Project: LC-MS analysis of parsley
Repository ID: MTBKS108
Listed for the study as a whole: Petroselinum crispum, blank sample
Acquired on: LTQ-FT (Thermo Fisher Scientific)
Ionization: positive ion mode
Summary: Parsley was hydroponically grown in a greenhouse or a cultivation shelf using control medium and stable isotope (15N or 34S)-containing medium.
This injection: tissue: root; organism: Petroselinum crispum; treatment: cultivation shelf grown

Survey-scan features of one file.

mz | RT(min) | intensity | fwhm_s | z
993.2224 | 45.02 | 5.8e4 | 13 | 1
768.2565 | 45.02 | 5.3e4 | 19 | 1
614.3011 | 45.02 | 5.0e4 | 9 | -
691.0849 | 45.02 | 4.3e4 | 13 | -
552.8745 | 45.02 | 4.3e4 | 11 | -
745.1712 | 45.02 | 3.9e4 | 13 | 1
459.1499 | 45.05 | 9.2e4 | 19 | 1
1430.4300 | 45.05 | 7.4e4 | 15 | 1
461.0928 | 45.05 | 4.7e4 | 19 | 1
307.1023 | 45.05 | 3.4e4 | 11 | -
488.1766 | 45.12 | 1.1e5 | 19 | 1
471.1499 | 45.12 | 9.2e4 | 21 | 1
745.1590 | 45.12 | 5.9e4 | 23 | 1
1194.3749 | 45.12 | 3.1e4 | 13 | 1
651.1559 | 45.12 | 2.9e4 | 12 | 1
409.1494 | 45.15 | 7.9e4 | 13 | 1
667.1512 | 45.15 | 4.5e4 | 11 | 1
307.1023 | 45.15 | 3.1e4 | 8 | -
589.1922 | 45.24 | 1.2e5 | 17 | 1
1271.3542 | 45.24 | 9.0e4 | 10 | 1
624.2289 | 45.24 | 5.4e4 | 12 | 1
502.6197 | 45.24 | 3.3e4 | 14 | -
614.3089 | 45.28 | 6.6e4 | 12 | -
552.8799 | 45.28 | 5.8e4 | 14 | -
691.0946 | 45.28 | 5.3e4 | 23 | -
789.8177 | 45.28 | 3.0e4 | 12 | -
1145.3757 | 45.31 | 8.5e4 | 16 | 1
1124.1137 | 45.31 | 4.4e4 | 34 | -
1171.3543 | 45.31 | 4.2e4 | 13 | 1
566.1273 | 45.31 | 3.3e4 | 18 | -
614.3201 | 45.34 | 8.2e4 | 9 | -
552.8895 | 45.34 | 7.4e4 | 15 | -
691.1071 | 45.34 | 6.9e4 | 17 | -
502.6282 | 45.34 | 4.9e4 | 7 | -
789.8331 | 45.34 | 4.2e4 | 15 | -
394.9242 | 45.34 | 4.0e4 | 7 | -
568.1636 | 45.37 | 1.1e5 | 25 | -
502.6354 | 45.37 | 4.3e4 | 16 | -
113.0334 | 45.37 | 3.7e4 | 27 | -
394.9308 | 45.37 | 3.0e4 | 18 | -
725.2344 | 45.37 | 2.9e4 | 25 | -
1411.3827 | 45.40 | 6.7e4 | 21 | 2
561.1962 | 45.40 | 5.2e4 | 38 | -
789.8488 | 45.40 | 4.2e4 | 11 | -
674.4837 | 45.40 | 3.0e4 | 34 | -
552.9040 | 45.43 | 8.0e4 | 5 | -
691.1213 | 45.43 | 7.7e4 | 17 | -
562.9521 | 45.43 | 7.1e4 | 36 | -
673.2218 | 45.43 | 5.0e4 | 55 | -
520.7145 | 45.43 | 3.5e4 | 38 | -
483.0722 | 45.43 | 3.4e4 | 34 | -
847.0664 | 45.43 | 3.0e4 | 36 | -
271.0584 | 45.46 | 1.1e5 | 15 | 1
614.3346 | 45.46 | 8.8e4 | 19 | -
614.3534 | 45.46 | 5.5e4 | 11 | -
563.8341 | 45.46 | 3.8e4 | 38 | -
841.1264 | 45.46 | 2.9e4 | 40 | -
514.1858 | 45.49 | 5.8e4 | 11 | -
1129.1886 | 45.49 | 5.7e4 | 29 | 1
703.3942 | 45.49 | 3.3e4 | 9 | 2
748.6436 | 45.52 | 4.5e4 | 40 | -
1129.3629 | 45.52 | 3.1e4 | 29 | 1
502.6400 | 45.55 | 5.0e4 | 19 | -
1127.6358 | 45.55 | 4.0e4 | 34 | -
1122.3602 | 45.55 | 3.8e4 | 34 | -
1125.8722 | 45.55 | 3.2e4 | 34 | -
520.3381 | 45.55 | 2.9e4 | 36 | 2
614.3445 | 45.59 | 6.9e4 | 14 | -
552.9115 | 45.59 | 5.7e4 | 8 | -
502.6479 | 45.59 | 3.7e4 | 10 | -
614.3101 | 45.63 | 7.1e4 | 10 | -
691.1020 | 45.63 | 6.1e4 | 23 | -
789.8199 | 45.63 | 3.3e4 | 20 | -
394.9162 | 45.63 | 3.1e4 | 14 | -
681.1673 | 45.66 | 4.0e4 | 14 | 1
552.8926 | 45.69 | 5.1e4 | 12 | -
993.2888 | 45.76 | 9.3e4 | 18 | 1
598.2501 | 45.76 | 8.6e4 | 15 | 1
1146.3780 | 45.76 | 4.8e4 | 16 | -
446.1658 | 45.79 | 1.1e5 | 21 | 1
429.1392 | 45.79 | 1.1e5 | 19 | 1
545.2959 | 45.91 | 2.9e4 | 7 | 1
1023.2988 | 45.94 | 3.4e4 | 17 | 1
459.1498 | 45.97 | 6.1e4 | 24 | 1
476.1764 | 46.00 | 9.8e4 | 19 | 1
693.2771 | 46.00 | 3.0e4 | 19 | 1
514.1855 | 46.04 | 5.1e4 | 16 | 1
301.0706 | 46.11 | 6.4e4 | 16 | 1
722.3235 | 46.11 | 4.2e4 | 14 | 1
612.2504 | 46.11 | 3.5e4 | 18 | 1
573.2546 | 46.11 | 2.9e4 | 14 | 1
552.8736 | 46.17 | 2.9e4 | 14 | -
540.1937 | 46.24 | 4.2e4 | 15 | 2
667.1510 | 46.34 | 6.7e4 | 13 | 1
813.2095 | 46.34 | 4.1e4 | 13 | 1
614.3045 | 46.37 | 3.5e4 | 26 | -
691.0897 | 46.37 | 3.0e4 | 28 | -
552.8878 | 46.46 | 3.7e4 | 18 | -
711.2270 | 46.46 | 3.2e4 | 18 | -
623.2130 | 46.50 | 7.6e4 | 16 | 1
